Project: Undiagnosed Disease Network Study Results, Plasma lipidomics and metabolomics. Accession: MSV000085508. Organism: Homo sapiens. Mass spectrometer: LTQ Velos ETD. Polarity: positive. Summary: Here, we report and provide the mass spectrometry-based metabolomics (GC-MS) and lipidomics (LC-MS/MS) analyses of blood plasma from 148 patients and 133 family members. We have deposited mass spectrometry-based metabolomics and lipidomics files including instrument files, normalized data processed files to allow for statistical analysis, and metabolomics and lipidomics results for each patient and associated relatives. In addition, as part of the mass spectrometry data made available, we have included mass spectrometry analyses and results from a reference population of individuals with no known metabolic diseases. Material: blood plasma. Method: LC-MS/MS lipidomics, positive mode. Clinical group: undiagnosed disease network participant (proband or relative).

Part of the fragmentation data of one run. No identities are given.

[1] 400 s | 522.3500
strong (>30%): 185.0772 184.0735
medium (5-30%): 186.0778 104.1069

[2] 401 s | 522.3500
strong (>30%): 504.2938 185.0120 184.0254
medium (5-30%): 503.3312 185.9970
weak (<5%): 502.2897

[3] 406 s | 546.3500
strong (>30%): 185.0772 184.0735 104.1069
medium (5-30%): 546.3457 528.3340 186.0779 105.1101

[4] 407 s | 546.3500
strong (>30%): 528.2786 527.2856 184.0148
medium (5-30%): 529.2869 185.0109
weak (<5%): 186.0728

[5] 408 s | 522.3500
strong (>30%): 185.0772 184.0735 104.1069
medium (5-30%): 522.3458 504.3353 186.0778 105.1102

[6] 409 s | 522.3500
strong (>30%): 504.2424 503.2449 183.9567
medium (5-30%): 186.0206 184.9743
weak (<5%): 502.2374

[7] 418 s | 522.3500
strong (>30%): 185.0770 184.0735 104.1069
medium (5-30%): 522.3458 504.3357 186.0778 105.1101

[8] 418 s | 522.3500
strong (>30%): 504.2764 503.3201
medium (5-30%): 185.9985 184.9935 183.9822
weak (<5%): 502.2704

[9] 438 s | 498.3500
strong (>30%): 186.0779 185.0771 184.0735
medium (5-30%): 104.1069

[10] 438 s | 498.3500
strong (>30%): 480.2723 479.2731 185.0311 183.9892
medium (5-30%): 186.0386
weak (<5%): 478.3068

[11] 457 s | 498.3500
strong (>30%): 185.0773 184.0736 104.1069
medium (5-30%): 498.3464 480.3355 186.0779 105.1102

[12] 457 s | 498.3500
strong (>30%): 480.2666 479.2795 183.9928
medium (5-30%): 185.0021 104.0193
weak (<5%): 185.9805

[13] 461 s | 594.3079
strong (>30%): 534.2193
medium (5-30%): 576.4197 535.2698 533.5882 478.1909 475.2074
weak (<5%): 577.3639 575.5552 184.0647

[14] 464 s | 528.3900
strong (>30%): 184.0733 104.1069
medium (5-30%): 510.3734 114.8370
weak (<5%): 327.9010 229.7504 168.1174 138.9180 104.8850

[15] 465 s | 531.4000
strong (>30%): 531.4054 185.0772 184.0735 104.1069
medium (5-30%): 513.3950 186.0779 105.1101

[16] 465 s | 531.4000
strong (>30%): 513.3912 512.4053
medium (5-30%): 186.0666 185.0550 184.0052

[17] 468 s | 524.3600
strong (>30%): 506.3197 505.3449 184.0385
medium (5-30%): 186.0128 185.0361

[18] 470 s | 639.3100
strong (>30%): 583.2495 527.1865
medium (5-30%): 639.3133 582.2463 526.1840 395.0923 394.0904 393.0867

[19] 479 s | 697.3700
strong (>30%): 637.3028
medium (5-30%): 688.5887 680.3723 679.4198 661.6047 659.3311 638.2783
weak (<5%): 678.6766 639.3865 624.8470 599.4968 507.2308 412.6789

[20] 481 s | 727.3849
strong (>30%): 670.3373 669.3325 613.2702 369.1831
medium (5-30%): 727.3884 614.2736 557.2077 370.1867 313.1213

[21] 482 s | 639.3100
strong (>30%): 583.2500 527.1874
medium (5-30%): 639.3124 582.2474 526.1848 395.0923 394.0900

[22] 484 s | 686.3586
strong (>30%): 401.2091 386.2092
medium (5-30%): 557.2089 469.0882 468.9971 422.9737 406.7758 369.1814 326.9143 245.0944 241.0638 230.0938 226.0629 189.0307
weak (<5%): 616.5029 463.0898 313.1261 271.2957

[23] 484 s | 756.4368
strong (>30%): 669.3318 613.2695 369.1827
medium (5-30%): 670.3391 557.2070 313.1203
weak (<5%): 614.2757

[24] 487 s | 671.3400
strong (>30%): 671.3396 615.2767 614.2733 559.2133 558.2108 371.1892 370.1868 369.1833
medium (5-30%): 613.2689 557.2086 315.1265 314.1241 313.1206 284.1136 283.1102 245.0943 182.0299 181.0265

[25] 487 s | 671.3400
strong (>30%): 615.0034 614.2928 613.6915
medium (5-30%): 558.1627 370.1472 369.1617

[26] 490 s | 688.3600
strong (>30%): 403.2184 401.2086 387.2154 325.2102 319.1125 229.2171 191.0459 184.0741 133.0861
medium (5-30%): 363.2089 326.2093 127.1377

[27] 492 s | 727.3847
strong (>30%): 669.3309 613.2692
medium (5-30%): 658.3867 558.1802 557.2103 455.0995 369.1816
weak (<5%): 704.4346 623.7970 618.1283 552.3027 535.5404 373.8379 361.1007

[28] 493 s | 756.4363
strong (>30%): 669.3321 613.2698 369.1827
medium (5-30%): 557.2076 313.1201

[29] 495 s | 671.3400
strong (>30%): 671.3396 615.2767 614.2730 559.2131 558.2106 371.1892 370.1867 369.1830
medium (5-30%): 613.2695 557.2080 315.1262 314.1241 313.1204 284.1132 283.1102 245.0942 182.0300 181.0263

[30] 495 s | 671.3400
strong (>30%): 615.1997 614.3027
medium (5-30%): 613.3953 558.1901 370.1624
weak (<5%): 559.1792 369.1735

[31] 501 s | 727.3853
strong (>30%): 669.3313 613.2691 369.1823
medium (5-30%): 557.2036 361.3884 332.9545 313.1180 186.2372
weak (<5%): 317.1584 317.1350 295.2766 182.1607

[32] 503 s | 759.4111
strong (>30%): 402.2126 401.2090
medium (5-30%): 702.3607 701.3575 246.0978 245.0940 241.0628 189.0313 184.0737
weak (<5%): 371.1984

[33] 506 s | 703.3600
strong (>30%): 403.2154 402.2130 401.2095 245.0942
medium (5-30%): 247.0995 246.0976 242.0665 241.0630 190.0350 189.0316

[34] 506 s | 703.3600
strong (>30%): 402.1661 401.2616
medium (5-30%): 646.2653 403.1242

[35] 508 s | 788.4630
strong (>30%): 401.2087
medium (5-30%): 701.3585 402.2124 245.0939 241.0626 189.0313

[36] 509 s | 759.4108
strong (>30%): 401.2088
medium (5-30%): 701.3602 245.0938 241.0625

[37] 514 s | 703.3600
strong (>30%): 403.2150 402.2125 401.2090 245.0939
medium (5-30%): 246.0972 242.0661 241.0627 190.0347 189.0313
weak (<5%): 247.0993

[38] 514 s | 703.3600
strong (>30%): 402.1443 401.1878
medium (5-30%): 646.2279 403.0982
weak (<5%): 245.0317

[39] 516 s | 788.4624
strong (>30%): 401.2088
medium (5-30%): 701.3585 245.0938 241.0627
weak (<5%): 189.0314

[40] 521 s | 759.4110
strong (>30%): 401.2091
medium (5-30%): 701.3583 245.0940 241.0624

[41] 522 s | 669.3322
strong (>30%): 669.3335 613.2712 557.2085 369.1835 313.1210
medium (5-30%): 614.2745 558.2111 370.1872 283.1104 245.0946 181.0267

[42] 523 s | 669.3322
strong (>30%): 613.2276
medium (5-30%): 612.6160 557.1859 369.1664
weak (<5%): 613.8979

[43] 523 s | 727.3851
strong (>30%): 669.3311 613.2688 557.2069 369.1835
medium (5-30%): 670.3365 670.0145 629.4153 614.2754 499.2015 491.8904 447.9975 370.1837 285.1329 184.0737 159.1321 154.0208 117.9294 102.0683

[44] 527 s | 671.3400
strong (>30%): 671.3395 615.2767 614.2733 559.2133 558.2108 371.1893 370.1869 369.1833
medium (5-30%): 613.2692 557.2085 315.1265 314.1242 313.1206 284.1135 283.1102 245.0943 182.0300 181.0265

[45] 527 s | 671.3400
strong (>30%): 614.3115
medium (5-30%): 615.1026 613.6498 558.1768 370.1512
weak (<5%): 369.1699

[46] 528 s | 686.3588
strong (>30%): 669.3045
medium (5-30%): 668.3073 651.3005 648.2530 628.4955 627.6161 622.9906 601.2275 571.4302 546.2768 485.1841 459.2400
weak (<5%): 430.9065 413.3016 386.1093 183.0436

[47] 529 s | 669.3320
strong (>30%): 669.3322 613.2699 557.2073 369.1828 313.1203
medium (5-30%): 283.1099 245.0940 181.0263
weak (<5%): 501.1445

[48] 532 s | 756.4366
strong (>30%): 669.3322 613.2697 557.2068 369.1827
medium (5-30%): 313.1203 283.1100
weak (<5%): 245.0943 181.0262

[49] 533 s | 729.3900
strong (>30%): 671.2764 670.2827
medium (5-30%): 712.6254 711.5049 710.5587 699.1912 697.2412 669.3506 647.2427 614.2924 613.3464 443.3138 371.1418
weak (<5%): 708.0313 631.3850 467.7806 361.0950 336.2714

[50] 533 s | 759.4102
strong (>30%): 575.3497 401.2090 227.0683 184.0739
medium (5-30%): 701.3582 691.3096 616.2760 615.2762 419.2368 363.1707 245.0936 241.0620 189.0326 127.0160
weak (<5%): 752.3287 197.0576

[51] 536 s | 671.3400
strong (>30%): 671.3371 615.2763 614.2726 559.2126 558.2101 371.1890 370.1865 369.1827
medium (5-30%): 613.2669 557.2072 315.1259 314.1237 313.1204 284.1132 283.1097 245.0944 182.0299 181.0263

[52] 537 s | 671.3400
strong (>30%): 615.2303 614.2932
medium (5-30%): 613.3027 559.1882 558.1895 370.1829 369.1802

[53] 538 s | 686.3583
strong (>30%): 669.4600
medium (5-30%): 668.7903 667.5521 601.2320 301.1859
weak (<5%): 651.4963

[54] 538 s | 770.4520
strong (>30%): 102.1276
medium (5-30%): 677.2679 184.0734

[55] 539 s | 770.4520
strong (>30%): 753.4022 752.3719 741.1429 740.1307 732.2283 722.0643 712.6933 710.2739 707.2866 689.5560 686.3075 685.1705 683.2964 682.6436 650.3874 604.1254 560.6414 547.2610

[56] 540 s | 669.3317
strong (>30%): 669.3316 613.2693 557.2069 369.1826 313.1200
medium (5-30%): 283.1096 245.0940 195.0418 181.0261
weak (<5%): 501.1445

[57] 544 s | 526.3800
strong (>30%): 508.3368 507.3522 184.0291
medium (5-30%): 186.0282 185.0017
weak (<5%): 506.4374

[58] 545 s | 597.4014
strong (>30%): 219.1746

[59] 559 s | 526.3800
strong (>30%): 526.3771 465.2351 185.0772 184.0735 104.1069
medium (5-30%): 508.3667 186.0778 167.9796 105.1102

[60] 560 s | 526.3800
strong (>30%): 508.3279 465.2164
medium (5-30%): 509.1822 507.3901 327.1712 185.0195 183.9767

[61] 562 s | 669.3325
strong (>30%): 613.2692 557.2070 369.1833 195.0420
medium (5-30%): 669.3259 363.1724 313.1203 245.0942 181.0262 165.0313
weak (<5%): 501.1434 385.2141 283.1097

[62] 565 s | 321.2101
strong (>30%): 303.2607
medium (5-30%): 304.3792 279.2825 277.3326 275.2526 264.1536 263.2231 261.2463 247.0589 211.9901 209.1218 205.2273 195.0615 177.0742 172.2034 165.0597 163.1639 109.0305

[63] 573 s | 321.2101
strong (>30%): 303.2830
medium (5-30%): 285.3147 277.2249 275.2682 263.0962 261.1569 231.9824 224.2445 193.1828 177.0866 163.1821 151.1130 135.1460 133.0282 123.1193
weak (<5%): 304.2458 208.9983 166.9796

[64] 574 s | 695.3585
strong (>30%): 678.3735 677.4021 637.2949 457.1597
medium (5-30%): 686.6091 663.3599 659.0386 635.4501 631.3044 621.2971 610.1083 608.3371 607.3309 597.4284 575.2975 565.3636 505.4002 439.0467

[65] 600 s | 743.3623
strong (>30%): 726.6762 725.5455 724.6117 699.2004 685.0278 683.3185 658.1511
medium (5-30%): 680.2269 645.1609 609.5300 605.5194 595.2899 519.5267 460.3746 315.2422 312.2527 311.3203 271.1233

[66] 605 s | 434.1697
strong (>30%): 237.0797
medium (5-30%): 163.0607
weak (<5%): 415.3577 98.9841

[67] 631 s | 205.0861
strong (>30%): 205.0883
medium (5-30%): 187.1203 178.9603 163.1122 121.1001 105.9209

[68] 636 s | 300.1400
strong (>30%): 283.2478 282.2779
medium (5-30%): 291.7905 272.2647 268.3070 265.2671 254.2848 242.2528 236.2529 227.2067 215.0821 213.1263 200.1324 177.1685 168.0095
weak (<5%): 153.1808 114.0661 88.1037

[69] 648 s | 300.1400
strong (>30%): 283.1795 282.2724
medium (5-30%): 300.1417 284.0343 268.2499 265.2036 259.0313 241.0599 226.1178 214.9906 212.1006 197.2101 172.1480 151.1096 107.9630
weak (<5%): 254.1825 187.9293 179.1027

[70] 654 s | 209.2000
strong (>30%): 191.0274 182.1817 167.0251 149.0195
medium (5-30%): 192.1292 181.2167 165.0374 163.1059 153.1829 139.0570 132.9856 113.1253 100.1227
weak (<5%): 166.0561 125.1377

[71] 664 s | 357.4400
strong (>30%): 339.1900 283.1935 209.0952 196.9680
medium (5-30%): 340.3246 321.3441 299.1230 297.2866 296.3153 293.0996 269.1430 265.2465 251.1409 233.0918 213.1723 149.1895 137.0874 122.9815

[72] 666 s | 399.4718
strong (>30%): 358.4349 299.1278
medium (5-30%): 381.3262 376.4328 353.3558 341.1328 311.2458 296.3286 255.1796 199.0127
weak (<5%): 382.2912 339.1376

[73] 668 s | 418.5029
strong (>30%): 377.4592 376.4561
medium (5-30%): 357.4416

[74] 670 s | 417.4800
strong (>30%): 417.4820 376.4565 357.4399
medium (5-30%): 375.4500
